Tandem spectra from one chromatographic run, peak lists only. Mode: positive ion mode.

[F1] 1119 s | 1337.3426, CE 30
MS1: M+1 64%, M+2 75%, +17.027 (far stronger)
strong (>30%): 361.0246 360.0275 359.0274 355.0687 301.0578 300.0610 299.0609 285.0089 239.0943 225.0422 221.0839 167.0550 149.0446
medium (5-30%): 357.0668 356.0701 287.0056 286.0092 281.0506 241.0906 240.0945 227.0386 226.0421

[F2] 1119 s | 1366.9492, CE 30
strong (>30%): 359.0274 355.0689 299.0616 285.0092 239.0941 225.0425 221.0839 167.0552 149.0447
medium (5-30%): 909.2690 671.4919 656.4553 637.2988 534.1629 360.0273 300.0625 185.2167

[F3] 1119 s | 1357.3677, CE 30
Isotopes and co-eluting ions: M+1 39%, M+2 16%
strong (>30%): 362.0251 361.0248 360.0276 359.0276 357.0665 355.0689 301.0578 300.0612 299.0609 287.0057 285.0090 241.0906 240.0945 239.0943 227.0395 226.0421 225.0423 221.0839 167.0551 149.0446
medium (5-30%): 356.0695 302.0582

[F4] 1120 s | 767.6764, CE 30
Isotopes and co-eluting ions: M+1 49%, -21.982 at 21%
strong (>30%): 83.0607
medium (5-30%): 386.3419 384.3257 210.1711
weak (<5%): 711.5151 701.8831 687.0675 649.1072 638.8751 572.8567 432.3383 390.7921 180.0110 141.9861 112.8978

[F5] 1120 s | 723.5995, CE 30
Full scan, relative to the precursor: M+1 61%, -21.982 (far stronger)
strong (>30%): 723.5989
weak (<5%): 701.6310 701.5707 495.2651 257.0681 167.0551 141.0661 123.9480 71.0859 59.0609

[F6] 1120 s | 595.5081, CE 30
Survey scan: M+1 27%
strong (>30%): 595.5134 69.0452
medium (5-30%): 407.7816 338.3617 250.2605 240.9721 114.1393 85.0802 60.9877 56.9448

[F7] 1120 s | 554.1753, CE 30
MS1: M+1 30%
strong (>30%): 210.2277 210.2132
medium (5-30%): 360.9894 355.0698 285.0087 264.9683 210.2471 210.2032 210.1744 141.8214 107.9274 94.9947 83.0858

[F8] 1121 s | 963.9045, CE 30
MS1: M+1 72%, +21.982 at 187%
strong (>30%): 645.6273 381.3830 100.1123
medium (5-30%): 364.3564 210.2075
weak (<5%): 718.5243 587.8897 550.7088 523.5333 506.4896 504.9220 384.3261 381.3546 381.3413 363.8641 286.2619 147.0107 129.0911 95.0857 86.0623 83.0860 81.0704

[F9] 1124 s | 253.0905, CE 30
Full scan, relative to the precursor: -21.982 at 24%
strong (>30%): 253.0900
medium (5-30%): 222.1248 150.9873 146.9969 121.9663 116.9557 64.0791

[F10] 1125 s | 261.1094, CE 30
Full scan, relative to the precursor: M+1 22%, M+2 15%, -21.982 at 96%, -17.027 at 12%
strong (>30%): 261.1096 213.2313 173.0807 155.0701
medium (5-30%): 219.0859 214.2735 131.0059 62.9824

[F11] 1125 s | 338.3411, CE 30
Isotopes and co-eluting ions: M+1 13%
strong (>30%): 198.0306 173.0800 168.0469 161.9644 148.8834 81.0704

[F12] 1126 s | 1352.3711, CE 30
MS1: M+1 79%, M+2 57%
strong (>30%): 359.0275 355.0695 299.0611 285.0091 239.0946 225.0425 221.0838 210.1761 167.0552 149.0448
medium (5-30%): 418.9940 361.0263 360.0291 356.0700 344.9749 301.0586 300.0609 281.0512 240.0948 227.0220 226.0435 210.1884

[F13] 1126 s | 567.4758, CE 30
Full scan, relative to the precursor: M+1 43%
strong (>30%): 567.4786 212.0205
medium (5-30%): 555.3871 498.9500 352.8956 233.0684 215.2553 212.0332 182.1136 178.0533 117.8617 93.0369 87.0861 69.0452

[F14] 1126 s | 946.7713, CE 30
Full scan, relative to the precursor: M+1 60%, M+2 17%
strong (>30%): 844.6758 701.6650 673.3171 670.5106 669.1325 135.1163 123.1168 121.1011 111.1167 109.1013 95.0858 93.0701 88.0220 83.0859 81.0703 79.0545 67.0547
medium (5-30%): 875.4683 453.5455 281.8365 261.1437 216.0567

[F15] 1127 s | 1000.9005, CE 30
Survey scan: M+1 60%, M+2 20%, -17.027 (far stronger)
strong (>30%): 384.3247 210.2231
medium (5-30%): 615.0120 401.3513 355.2974 295.7004 210.2349 203.1549 191.9470 176.9802 173.9926 131.0849 106.9767

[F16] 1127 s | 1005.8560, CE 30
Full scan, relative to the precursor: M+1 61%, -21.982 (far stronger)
strong (>30%): 1005.8501 705.5891
medium (5-30%): 961.6461 702.5706 480.0474 335.3566 334.2770 313.2873 126.0075 71.0796

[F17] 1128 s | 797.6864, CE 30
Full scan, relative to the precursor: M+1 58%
strong (>30%): 97.0762
weak (<5%): 708.5368 600.5915 304.3025 297.8975 170.1570 127.9445 113.1077 92.0779

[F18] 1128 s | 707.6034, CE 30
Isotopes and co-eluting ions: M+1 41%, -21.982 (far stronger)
strong (>30%): 707.5977
medium (5-30%): 699.8563 696.9848 639.9716 630.7368 466.8295 426.5188 402.2634 381.1036 167.0550 147.9456 112.0986 83.0859 71.0861 69.0452 57.0705

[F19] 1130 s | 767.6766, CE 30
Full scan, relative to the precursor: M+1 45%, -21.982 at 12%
strong (>30%): 83.0608
medium (5-30%): 386.3409
weak (<5%): 701.4161 448.8823 384.9570 384.3241 229.0651 114.9238 111.0917 61.0664

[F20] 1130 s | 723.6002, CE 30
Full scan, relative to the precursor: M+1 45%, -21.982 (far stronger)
strong (>30%): 723.5993
medium (5-30%): 495.2648
weak (<5%): 701.8114 469.9185 437.7413 57.0705

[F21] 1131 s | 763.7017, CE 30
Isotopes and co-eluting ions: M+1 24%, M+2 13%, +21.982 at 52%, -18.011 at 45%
strong (>30%): 724.4783 699.6877 626.0486 561.2767 381.3831 364.3569 265.2747 169.8279 149.1495 100.1123 97.0763 91.9317 83.0609 71.0861 69.0453

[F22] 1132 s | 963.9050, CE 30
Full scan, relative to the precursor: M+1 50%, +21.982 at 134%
strong (>30%): 645.6272 381.3830 100.1123
medium (5-30%): 364.3563
weak (<5%): 767.2122 603.5834 523.2507 384.3268 381.3553 289.2220 152.1984 134.0142 117.1388 98.9997 74.0299

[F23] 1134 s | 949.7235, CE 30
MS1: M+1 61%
strong (>30%): 949.7204 701.9547 701.8771 669.4820 599.5017 386.3396 384.3245 382.3859 381.3823 133.1009 131.0855 119.0856 109.1014 105.0700 100.1124 95.0858 93.0703 83.0859 81.0703 79.0546 73.9822 67.0547

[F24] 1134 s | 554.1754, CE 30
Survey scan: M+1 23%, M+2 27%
strong (>30%): 211.2183 211.2057
medium (5-30%): 507.9981 478.2386 355.0703 348.7885 285.0092 223.0635 210.2371 160.8885 79.0089

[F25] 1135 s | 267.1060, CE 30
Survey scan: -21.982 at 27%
strong (>30%): 267.1056 213.1131
medium (5-30%): 249.0958 214.2736 213.1257 213.1002 185.9032 183.0914 153.8818 140.0143 139.9512 137.9125 98.9843 90.0363 88.1182

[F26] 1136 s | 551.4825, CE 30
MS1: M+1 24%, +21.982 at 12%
strong (>30%): 551.4853 484.8639 439.2034 366.0608 364.3347 251.8586 200.8937 99.8862 97.1015 95.0858 94.9273 93.0370 81.0704 75.0266 71.0861 69.0454 67.0548 61.9950 52.9313

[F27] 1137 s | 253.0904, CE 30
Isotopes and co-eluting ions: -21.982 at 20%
strong (>30%): 253.0901
medium (5-30%): 229.8936 185.9032 148.0396 121.9663

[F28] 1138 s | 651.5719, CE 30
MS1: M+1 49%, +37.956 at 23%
strong (>30%): 651.5729 167.0553 75.0267 69.0454
medium (5-30%): 537.0521 434.8832 303.9705 286.0962 239.0950 207.0873 147.9796 97.1013 95.0858 93.8581 93.0370 91.0578 85.1016 83.0861 81.0703 71.0861 71.0494 57.0705

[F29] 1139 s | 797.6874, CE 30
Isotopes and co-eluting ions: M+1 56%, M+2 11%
strong (>30%): 97.0763
weak (<5%): 113.1073 111.0918 56.0501

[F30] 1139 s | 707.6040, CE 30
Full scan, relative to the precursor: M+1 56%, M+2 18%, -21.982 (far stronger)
strong (>30%): 707.6014
medium (5-30%): 652.6605 642.3815 607.5803 479.9050 474.9719 330.0641 167.0547 95.0857 83.0858 71.0859 69.0704 69.0452 57.0704
weak (<5%): 587.3188 376.1225 271.1631 90.9701 62.9101

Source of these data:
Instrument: Thermo Q Exactive HF-X Orbitrap
Preparation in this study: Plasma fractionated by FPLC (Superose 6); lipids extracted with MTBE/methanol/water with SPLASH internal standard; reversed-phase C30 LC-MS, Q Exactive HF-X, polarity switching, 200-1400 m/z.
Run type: pooled QC
Method: reversed phase C30, polarity switching
This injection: sec fraction: QC Pool; chromatography: Reversed phase; Thermo Accucore C30 (150 x 2.1 mm, 2.6 µm); sample source: Plasma VLDL Fraction
Study: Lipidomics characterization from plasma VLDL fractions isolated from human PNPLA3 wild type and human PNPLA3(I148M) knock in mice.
